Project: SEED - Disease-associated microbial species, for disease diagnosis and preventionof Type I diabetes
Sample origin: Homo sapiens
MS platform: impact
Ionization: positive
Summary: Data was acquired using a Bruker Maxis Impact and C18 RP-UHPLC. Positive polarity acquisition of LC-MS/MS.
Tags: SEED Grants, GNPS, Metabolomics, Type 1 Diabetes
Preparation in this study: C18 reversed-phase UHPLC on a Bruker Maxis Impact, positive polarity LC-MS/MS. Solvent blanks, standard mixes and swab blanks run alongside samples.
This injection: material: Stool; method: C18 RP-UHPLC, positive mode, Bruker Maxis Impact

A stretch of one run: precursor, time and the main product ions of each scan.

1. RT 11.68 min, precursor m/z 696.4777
mass = [216.9233, 226.9522, 467.3160, 496.3230, 677.4634, 677.7129, 677.9695, 678.2133, 678.4669, 679.4600, 680.4818, 680.7256, 680.8074, 680.9702, 681.1470, 681.4749, 684.4649, 684.8597, 692.8010, 693.0729, 693.1463, 693.2653, 693.4743, 693.5773, 693.6605, 693.8009, 693.8716, 694.4731, 694.5640, 696.4765]
i = [41, 107, 41, 31, 126, 136, 162, 46, 53, 48, 78, 125, 30, 65, 32, 65, 40, 30, 34, 50, 43, 100, 112, 33, 59, 31, 31, 30, 29, 1000]

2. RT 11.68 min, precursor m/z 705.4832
mass = [226.9538, 365.1404, 686.8101, 687.1447, 687.4794, 687.8148, 688.1481, 688.4766, 688.7220, 688.9745, 705.4869]
i = [91, 45, 952, 1000, 564, 210, 55, 22, 28, 24, 78]

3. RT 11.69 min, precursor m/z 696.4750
mass = [158.9638, 216.9249, 226.9530, 467.3076, 677.4662, 677.7094, 677.9711, 678.2148, 678.4711, 680.4721, 680.7198, 680.8015, 680.9715, 681.1373, 681.4799, 684.4623, 684.6517, 692.8074, 693.0623, 693.2615, 693.4646, 693.5773, 693.6580, 693.8647, 694.4693, 696.4784]
i = [56, 44, 111, 31, 101, 132, 71, 60, 51, 81, 104, 45, 56, 29, 60, 71, 38, 40, 53, 121, 112, 35, 62, 39, 34, 1000]

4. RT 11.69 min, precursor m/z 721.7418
mass = [158.9666, 226.9516, 243.9457, 283.2684, 686.8118, 687.1451, 687.4805, 687.8141, 688.1400, 688.4761, 688.7229, 688.9720, 689.4732, 696.1467, 696.4772, 696.8121, 697.1483, 710.4871, 710.7374, 717.9869, 718.2472, 718.4844, 718.6015, 718.7320, 718.9813, 719.4998, 719.6096, 719.6915, 719.8354, 720.1573, 721.7419]
i = [95, 214, 73, 44, 438, 632, 374, 136, 92, 148, 169, 152, 48, 228, 338, 224, 129, 75, 68, 48, 56, 105, 81, 71, 83, 46, 90, 81, 72, 71, 1000]

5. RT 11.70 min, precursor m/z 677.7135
mass = [117.0913, 157.1057, 175.1339, 313.2032, 337.1082, 342.2223, 351.2301, 365.1389, 366.1433, 371.2442, 380.2493, 380.7514, 389.2523, 400.2745, 409.2712, 409.7727, 429.2870, 438.2902, 438.7918, 439.2954, 447.2950, 467.3129, 467.8146, 496.3347, 496.8366, 505.3370, 525.3550, 525.8540, 554.3800, 554.8781, 583.3954, 674.4588, 675.4648, 675.6545, 675.8490, 677.7144]
i = [156, 83, 123, 141, 429, 86, 197, 1000, 188, 109, 369, 124, 222, 84, 451, 167, 87, 381, 192, 87, 258, 455, 242, 400, 173, 108, 209, 118, 155, 83, 125, 103, 95, 172, 116, 499]

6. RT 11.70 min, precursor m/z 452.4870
mass = [187.0406, 200.2029, 228.2366, 450.4120, 450.4782, 452.4878]
i = [55, 103, 80, 270, 46, 1000]

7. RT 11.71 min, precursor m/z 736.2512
mass = [158.9648, 226.9528, 686.8086, 687.0509, 687.1453, 687.3007, 687.4791, 687.8130, 688.1494, 688.4744, 699.4773, 699.7279, 699.9805, 700.2272, 700.4886, 706.1594, 710.8225, 711.1522, 721.4904, 721.7448, 721.9970, 722.2527, 722.4950, 732.4932, 732.7508, 732.9968, 733.2560, 733.5037, 733.7499, 734.0074, 734.2473, 734.4890, 736.2509]
i = [40, 158, 190, 28, 865, 21, 1000, 577, 177, 80, 59, 110, 74, 37, 20, 22, 34, 27, 92, 100, 122, 77, 33, 150, 254, 241, 157, 88, 33, 21, 20, 31, 406]

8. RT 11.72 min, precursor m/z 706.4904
mass = [226.9533, 365.1384, 686.8094, 687.1449, 687.4794, 687.8141, 688.1480, 688.4724, 688.7225, 688.9728, 706.4925]
i = [42, 39, 983, 1000, 543, 248, 82, 40, 30, 20, 388]

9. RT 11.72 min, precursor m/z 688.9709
mass = [686.8096, 687.1440]
i = [845, 1000]

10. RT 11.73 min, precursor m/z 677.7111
mass = [117.0914, 175.1341, 186.1248, 226.9540, 313.2028, 331.2127, 337.1083, 338.1123, 351.2280, 365.1390, 366.1411, 371.2422, 380.2483, 380.7556, 389.2560, 409.2729, 409.7741, 438.2934, 438.7945, 447.2966, 467.3144, 467.8184, 496.3339, 496.8397, 505.3362, 525.3565, 554.3757, 563.3781, 583.4020, 674.7068, 675.4538, 675.6531, 675.7983, 675.8539, 676.0555, 677.7162]
i = [127, 97, 85, 78, 90, 73, 410, 86, 173, 1000, 173, 72, 216, 95, 199, 256, 153, 300, 159, 175, 331, 96, 311, 125, 118, 164, 128, 79, 85, 68, 149, 188, 82, 129, 95, 707]

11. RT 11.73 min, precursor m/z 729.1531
mass = [226.9517, 685.4423, 686.8096, 687.1450, 687.4789, 687.8123, 688.1448, 688.4810, 699.7281, 699.9823, 700.2249, 705.4877, 705.8201, 706.1577, 706.4929, 706.8276, 707.1579, 707.4957, 707.8309, 710.4846, 710.7362, 710.9863, 711.2338, 711.4874, 711.7448, 713.9930, 725.4975, 725.5964, 725.7454, 725.9962, 726.5004, 726.5983, 726.7529, 726.9888, 727.4497, 727.6007]
i = [36, 27, 979, 1000, 572, 253, 111, 33, 46, 35, 24, 114, 134, 613, 658, 380, 181, 101, 25, 148, 374, 201, 126, 84, 27, 24, 128, 179, 93, 48, 43, 141, 26, 25, 30, 47]

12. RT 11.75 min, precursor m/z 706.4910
mass = [226.9542, 365.1398, 686.8102, 687.1448, 687.4788, 687.8136, 688.1483, 688.4730, 688.7207, 688.9716, 706.4919]
i = [49, 45, 945, 971, 564, 229, 86, 48, 44, 28, 1000]

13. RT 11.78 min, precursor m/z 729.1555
mass = [226.9498, 686.8082, 687.1457, 687.4783, 687.8122, 688.1487, 699.4832, 699.7316, 705.4855, 705.8221, 706.1568, 706.4910, 706.8261, 707.1592, 707.4955, 707.8276, 710.4820, 710.7349, 710.9860, 711.2354, 711.4866, 711.7432, 714.4929, 725.2455, 725.4999, 725.5961, 725.7476, 725.8350, 725.9993, 726.2440, 726.4888, 726.5948, 727.4470, 727.5978]
i = [25, 389, 334, 221, 106, 43, 29, 39, 87, 86, 1000, 903, 645, 271, 149, 51, 108, 163, 128, 81, 40, 22, 20, 32, 147, 174, 91, 27, 53, 29, 25, 117, 24, 32]

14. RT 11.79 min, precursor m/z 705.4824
mass = [158.9655, 226.9529, 362.9293, 365.1397, 366.1415, 409.2714, 467.3178, 686.8095, 687.1440, 687.4780, 687.8140, 688.1467, 688.4728, 688.7213, 688.9715, 689.2230, 705.4864]
i = [48, 195, 21, 98, 22, 21, 26, 958, 1000, 547, 222, 47, 65, 88, 68, 57, 268]

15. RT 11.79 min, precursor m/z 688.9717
mass = [686.8091, 687.1439]
i = [860, 1000]

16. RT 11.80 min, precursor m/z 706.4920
mass = [158.9635, 226.9523, 365.1390, 366.1420, 409.2735, 686.8093, 687.1438, 687.4782, 687.8126, 688.1504, 688.4730, 688.7226, 688.9751, 689.2230, 706.4916]
i = [8, 19, 22, 5, 7, 211, 217, 113, 50, 19, 17, 22, 13, 7, 1000]

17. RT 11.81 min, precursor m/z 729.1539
mass = [686.8112, 687.1429, 687.4810, 687.8140, 688.1427, 705.4864, 705.8174, 706.1564, 706.4921, 706.8267, 707.1602, 707.4940, 707.8297, 710.4838, 710.7321, 710.9873, 711.2358, 711.4841, 725.2441, 725.4977, 725.5958, 725.7459, 725.9966, 726.2415, 726.5985, 727.6039]
i = [133, 109, 82, 34, 22, 36, 52, 943, 1000, 717, 339, 139, 55, 49, 93, 67, 47, 31, 21, 100, 87, 74, 53, 26, 62, 30]

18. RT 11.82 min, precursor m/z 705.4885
mass = [158.9645, 226.9526, 362.9309, 365.1390, 380.2465, 409.2738, 438.2928, 447.2969, 467.3147, 496.3358, 505.3381, 525.3572, 554.3727, 679.4670, 686.8090, 687.1434, 687.4120, 687.4784, 687.8130, 688.1464, 688.4681, 688.7209, 688.9700, 689.2215, 705.4829]
i = [52, 233, 28, 171, 40, 42, 57, 36, 52, 31, 27, 52, 33, 38, 905, 1000, 32, 544, 177, 56, 82, 113, 151, 80, 313]

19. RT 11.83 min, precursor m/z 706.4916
mass = [226.9532, 365.1391, 686.8105, 687.1446, 687.4783, 687.8122, 688.1476, 688.4705, 688.7190, 688.9717, 706.4917]
i = [15, 12, 84, 83, 47, 25, 6, 10, 14, 10, 1000]

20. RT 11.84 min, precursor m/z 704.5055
mass = [158.9654, 226.9532, 313.2027, 362.9292, 365.1400, 389.2547, 409.2723, 438.2898, 447.2940, 467.3138, 467.8158, 496.3327, 496.8345, 505.3381, 525.3573, 563.3804, 679.4634, 686.8091, 687.1438, 687.4788, 688.4729, 688.7221, 688.9728, 689.2207, 701.4674]
i = [146, 824, 72, 110, 412, 104, 126, 157, 119, 85, 93, 138, 74, 96, 81, 82, 133, 1000, 765, 343, 316, 430, 353, 150, 108]

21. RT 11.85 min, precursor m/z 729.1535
mass = [686.8084, 687.1437, 687.4762, 705.4868, 706.1572, 706.4917, 706.8259, 707.1595, 707.4952, 707.8309, 710.7341, 710.9856, 711.2337, 725.4963, 725.5992, 725.7468, 725.9953, 726.6010]
i = [32, 39, 22, 21, 946, 1000, 657, 352, 133, 51, 38, 39, 20, 57, 58, 39, 26, 46]

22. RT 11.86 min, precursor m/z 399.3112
mass = [129.9879, 158.9666, 261.1104, 265.9641, 397.2982, 399.3107]
i = [73, 16, 17, 18, 27, 1000]

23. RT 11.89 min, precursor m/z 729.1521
mass = [706.1561, 706.4908, 706.8254, 707.1595, 707.4934, 707.8281, 710.7324, 710.9811, 725.4976, 725.5979, 725.7463, 725.9965, 726.5984]
i = [963, 1000, 700, 338, 123, 37, 28, 23, 65, 33, 38, 23, 24]

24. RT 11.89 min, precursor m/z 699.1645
mass = [117.0913, 158.9635, 175.1346, 226.9524, 342.2206, 351.2280, 362.9308, 371.2433, 380.2484, 380.7484, 389.2531, 409.2674, 409.7711, 438.2906, 438.7937, 447.2963, 467.3125, 467.8168, 496.3336, 496.8374, 505.3336, 525.3550, 525.8526, 554.3726, 554.8755, 563.3748, 679.4636, 680.4727, 680.7214, 680.9706, 695.7242, 695.9713, 696.1376, 696.4728, 696.8072, 697.1415]
i = [142, 199, 157, 1000, 148, 148, 145, 126, 365, 127, 228, 494, 253, 606, 232, 248, 469, 325, 429, 243, 188, 383, 140, 248, 161, 150, 162, 217, 192, 145, 141, 190, 315, 457, 374, 188]

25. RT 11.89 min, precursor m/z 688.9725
mass = [686.8093, 687.1428, 688.9716]
i = [803, 1000, 118]

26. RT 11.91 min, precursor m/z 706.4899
mass = [686.8079, 687.1440, 688.7172, 706.4896]
i = [7, 8, 6, 1000]

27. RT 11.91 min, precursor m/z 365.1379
mass = [90.9773, 158.9654, 226.9514, 243.0986, 365.1369]
i = [539, 382, 188, 25, 1000]

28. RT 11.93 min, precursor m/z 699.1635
mass = [117.0911, 157.1047, 158.9630, 186.1257, 226.9521, 313.2012, 351.2256, 362.9266, 371.2430, 380.2491, 380.7477, 389.2531, 409.2705, 409.7731, 438.2924, 438.7913, 447.2936, 467.3123, 467.8138, 496.3354, 496.8329, 505.3350, 525.3553, 525.8585, 554.3770, 554.8755, 563.3790, 583.3967, 612.4169, 679.4663, 680.4742, 680.9768, 695.9598, 696.1393, 696.4735, 696.8024]
i = [225, 165, 194, 195, 1000, 153, 327, 148, 176, 420, 197, 335, 789, 237, 874, 248, 506, 869, 401, 663, 242, 292, 384, 281, 434, 236, 189, 230, 149, 354, 215, 158, 150, 182, 273, 171]

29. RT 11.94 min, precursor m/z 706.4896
mass = [705.8149, 706.1552, 706.3571, 706.4899, 706.8243]
i = [8, 895, 8, 1000, 699]

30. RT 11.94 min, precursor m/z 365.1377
mass = [90.9765, 158.9647, 226.9540, 243.0998, 244.1070, 365.1383]
i = [419, 368, 93, 52, 22, 1000]

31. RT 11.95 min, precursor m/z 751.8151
mass = [226.9507, 703.5306, 704.5305, 706.1547, 706.4897, 706.8243, 707.1567, 707.4927, 707.8273, 714.2379, 725.5020, 725.8418, 736.0013, 736.2508, 736.5023, 736.7531, 737.0027, 748.0070, 748.2635, 748.5135, 748.7527, 748.8956, 749.5057, 749.8445, 750.1777]
i = [23, 85, 44, 981, 1000, 571, 368, 125, 56, 25, 45, 39, 133, 172, 171, 68, 36, 52, 35, 28, 29, 23, 185, 207, 185]

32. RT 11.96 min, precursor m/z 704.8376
mass = [158.9649, 226.9519, 362.9277, 365.1368, 380.2487, 389.2519, 409.2684, 438.2881, 447.2947, 467.3120, 496.3342, 496.8332, 505.3366, 525.3556, 525.8569, 554.3759, 563.3752, 583.3982, 621.4200, 679.4586, 686.8074, 688.4636, 688.7205, 688.9689, 689.2196, 703.2245]
i = [355, 1000, 192, 428, 260, 274, 304, 417, 303, 315, 335, 214, 278, 306, 214, 222, 225, 189, 309, 307, 237, 300, 543, 469, 362, 256]

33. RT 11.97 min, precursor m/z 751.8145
mass = [226.9507, 703.5245, 704.5317, 706.1544, 706.4895, 706.8226, 707.0805, 707.1588, 707.4941, 707.8265, 722.4783, 722.6836, 725.5010, 725.8351, 735.9979, 736.2509, 736.5029, 736.7537, 737.0087, 747.7585, 748.0087, 748.2579, 748.5184, 748.7488, 749.0953, 749.2919, 749.5083, 749.8434, 750.1757]
i = [20, 100, 54, 877, 1000, 631, 25, 297, 129, 34, 26, 20, 30, 38, 90, 173, 149, 68, 33, 20, 27, 29, 27, 30, 30, 23, 211, 235, 136]

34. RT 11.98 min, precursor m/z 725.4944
mass = [706.1551, 706.4893, 706.8235, 707.1581, 707.4954, 707.8242, 711.4756, 711.8118, 712.1440, 722.4871, 725.4981]
i = [1000, 999, 620, 283, 74, 23, 80, 64, 39, 23, 111]

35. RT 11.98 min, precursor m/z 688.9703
mass = [226.9493, 463.3534, 677.4564, 685.4487, 685.7130, 686.4805, 686.7157, 686.8070, 686.9598, 687.1425, 688.9679]
i = [37, 21, 22, 42, 29, 45, 23, 793, 24, 1000, 466]

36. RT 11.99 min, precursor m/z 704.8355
mass = [158.9649, 226.9518, 365.1357, 389.2531, 409.2670, 438.2921, 447.2926, 467.3124, 467.8122, 496.3315, 496.8319, 505.3362, 525.3557, 554.3715, 563.3779, 679.4615, 688.4678, 688.7188, 688.9667, 689.2165, 701.4783, 702.9806, 703.2244]
i = [249, 1000, 399, 344, 293, 350, 276, 349, 196, 331, 195, 228, 266, 235, 230, 312, 245, 635, 341, 220, 250, 217, 338]

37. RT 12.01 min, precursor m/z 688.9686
mass = [117.0911, 158.9646, 216.9267, 226.9539, 265.9617, 463.3543, 620.4371, 621.4172, 676.0511, 677.4598, 677.7063, 685.4472, 685.6113, 685.7159, 685.7902, 685.9634, 686.1295, 686.2297, 686.4689, 686.5824, 686.8061, 687.1409, 687.2470, 687.3210, 688.9689]
i = [45, 39, 41, 108, 25, 35, 24, 26, 39, 70, 44, 67, 27, 29, 38, 34, 25, 29, 57, 24, 850, 1000, 38, 24, 776]

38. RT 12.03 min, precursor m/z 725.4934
mass = [706.1552, 706.4889, 706.8235, 707.1594, 707.4930, 707.8237, 722.4813, 725.4980]
i = [968, 1000, 626, 274, 88, 22, 21, 171]

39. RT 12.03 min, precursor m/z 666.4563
mass = [158.9646, 226.9507, 265.9627, 309.2810, 311.2994, 365.1343, 371.2346, 380.3315, 640.6423, 642.1208, 642.4399, 662.5924, 662.9534, 663.1953, 663.4667, 663.5590, 663.6721, 663.9434, 664.2018, 664.4672, 664.6032, 666.4564]
i = [102, 197, 22, 56, 43, 30, 25, 36, 23, 38, 64, 53, 42, 24, 394, 315, 47, 44, 37, 235, 236, 1000]

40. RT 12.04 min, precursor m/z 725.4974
mass = [706.1546, 706.4893, 706.8240, 707.1581, 707.4920, 725.4977]
i = [958, 1000, 578, 268, 82, 182]
